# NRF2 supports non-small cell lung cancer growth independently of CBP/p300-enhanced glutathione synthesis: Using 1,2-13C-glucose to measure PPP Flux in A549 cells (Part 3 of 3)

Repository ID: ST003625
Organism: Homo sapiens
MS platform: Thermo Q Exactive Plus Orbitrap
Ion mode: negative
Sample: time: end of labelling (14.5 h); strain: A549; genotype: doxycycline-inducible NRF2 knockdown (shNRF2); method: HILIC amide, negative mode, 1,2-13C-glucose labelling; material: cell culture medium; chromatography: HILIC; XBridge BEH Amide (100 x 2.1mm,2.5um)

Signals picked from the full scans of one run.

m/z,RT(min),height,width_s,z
401.078,3.80,1.3e5,6,-
217.108,3.80,7.8e4,5,-
197.008,3.80,7.3e4,10,-
141.071,3.81,2.1e5,3,-
60.031,3.81,1.6e5,3,-
121.039,3.82,8.0e4,2,-
92.024,3.82,7.1e4,10,-
140.962,3.82,2.4e5,3,-
60.001,3.82,1.8e5,3,-
125.899,3.83,2.2e5,3,-
248.986,3.83,2.2e5,2,-
114.018,3.83,1.2e5,34,-
321.064,3.83,1.0e5,7,-
241.181,3.83,9.9e4,20,-
421.076,3.83,7.6e4,12,-
115.039,3.84,6.4e5,17,-
223.038,3.84,9.2e5,12,2
123.901,3.84,6.4e5,3,-
135.055,3.84,7.4e4,4,-
179.047,3.84,7.0e4,6,-
145.050,3.84,1.2e6,6,1
299.056,3.84,3.5e5,5,1
201.996,3.84,3.2e5,2,-
213.149,3.84,1.2e5,7,-
425.049,3.84,7.0e4,5,-
115.003,3.85,3.8e5,5,-
216.944,3.85,1.7e5,2,-
290.985,3.85,1.2e5,3,-
416.581,3.85,8.2e4,7,-
214.987,3.85,8.2e4,3,-
99.007,3.85,8.0e5,3,-
130.991,3.85,1.9e5,18,-
187.024,3.85,1.0e5,5,-
199.022,3.85,7.7e4,2,-
399.126,3.86,7.3e4,4,-
119.025,3.87,2.6e5,3,-
249.101,3.87,1.7e5,10,-
369.097,3.87,1.4e5,4,-
74.032,3.87,7.6e4,3,-
179.057,3.87,7.5e4,2,-
298.102,3.87,7.7e5,3,1
390.065,3.87,5.7e5,2,1
433.205,3.87,4.2e5,1,-
161.045,3.87,3.8e5,6,-
172.108,3.87,3.8e5,2,-
374.088,3.87,3.0e5,2,-
425.124,3.87,2.7e5,3,1
75.007,3.87,1.9e5,31,-
432.111,3.87,1.7e5,1,-
328.071,3.87,1.5e5,3,-
136.891,3.87,1.4e5,2,-
241.050,3.87,1.3e5,6,-
538.094,3.87,1.0e5,2,-
189.076,3.87,8.4e4,5,-
141.091,3.87,7.4e4,2,-
279.095,3.87,1.1e6,2,1
316.024,3.87,9.0e5,2,1
154.098,3.87,4.5e5,2,1
217.096,3.87,4.4e5,2,-
198.088,3.87,4.1e5,2,-
455.188,3.87,2.3e5,2,-
141.011,3.87,2.1e5,15,-
380.105,3.87,1.6e5,3,-
159.029,3.87,1.6e5,8,-
496.161,3.87,8.3e4,3,-
462.108,3.87,7.3e4,2,-
155.063,3.87,7.1e4,10,-
134.894,3.88,2.7e5,18,-
141.070,3.88,2.0e5,8,-
456.091,3.88,1.2e5,3,-
402.101,3.88,1.2e5,1,-
203.056,3.88,8.4e4,6,-
402.085,3.88,8.1e4,4,-
468.042,3.88,8.0e4,2,-
166.014,3.88,7.8e4,5,-
131.034,3.88,6.6e5,3,1
348.043,3.88,3.0e5,4,-
99.924,3.88,1.8e5,21,-
247.990,3.88,1.7e5,18,-
327.087,3.88,1.6e5,5,-
175.060,3.88,1.2e5,3,-
189.040,3.88,8.4e4,6,-
432.084,3.88,7.8e4,6,-
310.036,3.89,9.7e5,31,1
278.001,3.89,7.3e5,17,-
330.032,3.89,5.2e5,5,1
398.124,3.89,3.6e5,4,-
136.990,3.89,3.5e5,61,-
248.986,3.89,2.0e5,3,-
121.040,3.89,1.6e5,6,-
208.028,3.89,1.5e5,3,-
354.086,3.89,1.3e5,4,-
238.081,3.89,1.3e5,3,-
95.979,3.89,1.2e5,4,-
303.013,3.89,1.0e5,4,-
145.086,3.89,8.3e4,6,-
186.077,3.89,8.1e4,2,-
186.040,3.89,7.7e4,3,-
341.102,3.89,7.2e4,2,-
420.073,3.89,2.6e5,11,-
302.055,3.89,1.9e5,6,-
380.159,3.89,1.5e5,2,-
355.082,3.89,8.3e4,8,-
144.066,3.89,7.6e4,6,-
298.060,3.90,9.0e4,5,-
90.046,3.90,7.4e4,4,-
103.002,3.90,6.6e5,18,-
273.883,3.90,2.0e5,25,-
155.070,3.91,7.8e4,25,-
217.038,3.91,1.2e5,5,-
201.043,3.91,1.1e5,6,-
122.024,3.91,7.3e4,2,-
435.084,3.92,2.5e5,6,-
208.032,3.92,1.7e5,5,-
119.946,3.92,1.3e5,2,-
366.548,3.92,1.2e5,10,-
76.969,3.92,9.8e4,13,-
141.023,3.92,8.2e4,11,-
170.043,3.92,9.3e4,3,-
196.902,3.92,1.9e5,32,-
355.065,3.92,8.7e4,14,2
359.015,3.92,7.4e4,3,-
116.971,3.93,1.0e5,4,-
355.978,3.93,1.2e5,7,-
125.899,3.94,2.1e5,3,-
174.040,3.94,1.7e5,3,-
137.026,3.94,8.3e4,3,-
127.075,3.94,7.3e4,5,-
140.961,3.95,2.0e5,5,-
138.970,3.95,3.9e5,2,-
61.019,3.95,1.6e5,3,-
449.063,3.95,8.9e4,4,-
248.846,3.95,1.6e5,5,-
116.971,3.95,1.2e5,6,-
315.928,3.95,1.1e5,5,-
233.924,3.95,9.8e4,20,-
341.109,3.95,9.0e4,2,-
165.021,3.95,8.9e4,2,-
116.933,3.96,2.6e5,2,-
125.899,3.96,2.0e5,1,-
333.562,3.96,1.4e5,6,2
404.105,3.96,1.0e5,3,-
130.050,3.96,9.8e4,9,-
266.046,3.96,9.7e4,3,-
216.899,3.96,7.9e4,9,-
401.130,3.96,8.6e4,2,-
295.085,3.96,8.2e4,19,-
357.062,3.96,7.1e4,4,-
94.979,3.97,8.0e5,75,-
118.926,3.97,3.1e5,2,-
122.023,3.97,8.4e4,3,-
116.923,3.97,7.6e4,5,-
217.106,3.98,7.1e4,8,-
125.899,3.98,1.9e5,2,-
356.059,3.99,8.6e5,8,2
156.997,3.99,5.9e5,27,-
248.986,3.99,2.1e5,6,-
463.013,3.99,1.4e5,12,-
456.996,3.99,1.0e5,14,-
327.063,4.00,9.0e5,8,1
160.024,4.00,8.2e4,4,-
127.000,4.00,1.0e6,1,-
141.070,4.00,1.8e5,5,-
249.100,4.00,1.6e5,5,-
248.956,4.00,8.6e4,2,-
98.971,4.01,3.6e5,10,-
118.926,4.01,3.0e5,3,-
365.055,4.01,1.8e5,4,-
311.567,4.01,8.2e4,7,-
125.899,4.01,2.1e5,3,-
165.021,4.01,7.6e4,2,-
141.010,4.02,1.8e5,5,-
116.923,4.02,7.9e4,9,-
115.039,4.02,5.4e5,3,-
420.092,4.02,2.0e5,12,-
417.575,4.02,1.6e5,6,-
185.081,4.02,7.9e4,16,-
122.023,4.02,7.5e4,3,-
96.975,4.03,6.7e5,16,-
192.911,4.03,2.4e5,32,-
274.880,4.03,9.7e4,14,-
425.071,4.03,8.7e4,7,2
116.933,4.03,3.3e5,3,-
381.009,4.03,3.1e5,13,-
209.040,4.03,1.2e5,5,-
365.389,4.03,1.1e5,8,-
295.920,4.03,7.9e4,9,-
216.899,4.03,7.5e4,5,-
176.949,4.03,7.0e4,9,-
248.846,4.04,1.6e5,4,-
373.083,4.04,9.5e4,5,-
148.906,4.04,7.9e4,15,-
154.946,4.04,7.5e5,28,-
391.909,4.04,1.0e5,13,-
277.713,4.04,9.4e4,6,-
174.954,4.05,3.9e5,40,-
118.926,4.05,2.9e5,1,-
217.011,4.05,1.8e5,14,-
343.069,4.05,1.5e5,7,-
121.040,4.05,1.4e5,7,-
